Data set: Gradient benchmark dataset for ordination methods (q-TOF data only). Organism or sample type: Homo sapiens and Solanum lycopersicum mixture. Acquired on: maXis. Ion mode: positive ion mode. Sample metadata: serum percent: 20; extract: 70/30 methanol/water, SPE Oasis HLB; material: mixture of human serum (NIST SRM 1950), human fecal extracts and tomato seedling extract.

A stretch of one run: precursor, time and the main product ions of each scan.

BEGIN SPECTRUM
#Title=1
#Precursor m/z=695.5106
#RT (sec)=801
mz Relative
695.5203 811
693.4782 58
535.2929 48
525.2380 53
414.2910 44
397.2629 46
323.2488 63
322.2446 240
321.2403 999
190.9016 48
161.1303 43
123.0402 56
121.1000 52
119.0837 59
109.1014 48
END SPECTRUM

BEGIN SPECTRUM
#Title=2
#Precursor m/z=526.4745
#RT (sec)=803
mz Relative
254.2511 162
237.2404 285
236.2356 999
224.2383 390
224.2111 46
135.1133 47
END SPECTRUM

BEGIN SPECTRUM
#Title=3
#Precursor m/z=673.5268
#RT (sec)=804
mz Relative
358.2820 258
357.2778 999
339.2668 178
299.2563 370
281.2487 160
261.1864 206
253.2524 203
247.1714 202
215.1787 226
201.1637 128
195.1355 126
175.1463 171
163.1461 180
161.1320 138
149.1321 255
147.1154 193
141.1259 435
135.1152 193
121.0991 121
119.0839 204
109.0997 212
95.0839 139
END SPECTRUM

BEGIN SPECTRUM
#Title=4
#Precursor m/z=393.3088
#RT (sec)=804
mz Relative
391.2410 417
322.2464 999
134.0943 996
107.0889 300
END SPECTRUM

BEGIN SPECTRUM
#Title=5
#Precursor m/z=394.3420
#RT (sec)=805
mz Relative
394.3463 999
335.1850 46
322.2526 125
253.1599 44
143.0036 51
134.0945 201
END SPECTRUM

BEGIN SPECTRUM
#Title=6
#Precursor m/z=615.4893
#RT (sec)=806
mz Relative
615.4943 999
598.4839 118
597.4904 236
489.3530 85
339.2843 95
337.2710 445
335.2568 259
261.2201 308
259.2088 104
185.1290 132
173.1343 190
163.1484 161
161.1346 114
159.1141 153
149.1338 93
147.1147 142
145.1043 111
135.1154 176
133.0977 193
109.0992 179
97.0638 102
93.0702 89
END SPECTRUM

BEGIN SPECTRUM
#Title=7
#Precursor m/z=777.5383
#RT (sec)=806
mz Relative
775.5533 97
774.5093 88
616.5098 92
615.4922 197
597.4871 142
523.4547 88
371.2554 84
338.2785 180
337.2736 999
336.2640 97
335.2549 808
317.2582 80
317.2065 82
277.1817 82
261.2216 327
175.1450 121
163.1476 94
149.1307 149
135.1093 101
133.1003 123
121.1030 99
109.1017 109
END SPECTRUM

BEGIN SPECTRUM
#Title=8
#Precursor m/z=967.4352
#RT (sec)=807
mz Relative
801.5336 194
800.5403 452
799.5331 999
522.3181 54
521.3127 114
519.2856 71
137.0996 43
END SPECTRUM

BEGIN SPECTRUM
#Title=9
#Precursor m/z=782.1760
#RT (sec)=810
mz Relative
782.1868 999
432.0942 41
431.0913 39
374.1026 40
373.0982 46
372.1010 42
362.0283 70
361.0222 107
360.0290 68
359.0556 68
359.0276 67
358.0701 122
357.0683 202
356.0703 96
355.0711 77
303.0576 46
301.0611 91
300.0648 84
299.0640 74
225.0406 58
223.0630 63
184.0720 536
END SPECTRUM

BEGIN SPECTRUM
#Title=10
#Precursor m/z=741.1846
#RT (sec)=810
mz Relative
429.0876 94
416.0378 121
415.0362 244
360.0288 155
359.0279 592
356.0736 70
355.0704 167
344.9764 165
341.0179 116
301.0620 109
300.0597 227
299.0612 999
285.0091 117
282.0541 95
281.0504 255
240.0961 67
239.0944 405
225.0420 275
221.0857 145
167.0546 333
149.0444 228
147.0635 99
END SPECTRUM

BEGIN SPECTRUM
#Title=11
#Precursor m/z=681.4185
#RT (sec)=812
mz Relative
626.3697 104
625.3590 387
593.3358 232
591.3528 175
573.4711 104
570.3055 239
569.2991 903
551.3235 92
538.2736 144
537.2762 444
535.2910 185
514.2404 181
513.2426 999
496.2681 103
495.2607 225
483.2167 99
482.2176 131
481.2154 523
457.1781 183
439.1985 155
425.1505 121
199.1478 89
END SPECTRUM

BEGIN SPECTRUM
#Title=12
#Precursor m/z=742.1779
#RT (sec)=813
mz Relative
681.4322 174
647.4101 102
626.3680 163
625.3683 255
570.3007 127
569.3017 214
429.0950 121
415.0334 139
360.0322 136
359.0297 366
355.0658 165
344.9813 153
341.0148 114
300.0634 301
299.0618 999
281.0502 314
239.0945 325
225.0401 198
184.0727 186
167.0552 257
149.0453 102
147.0611 99
END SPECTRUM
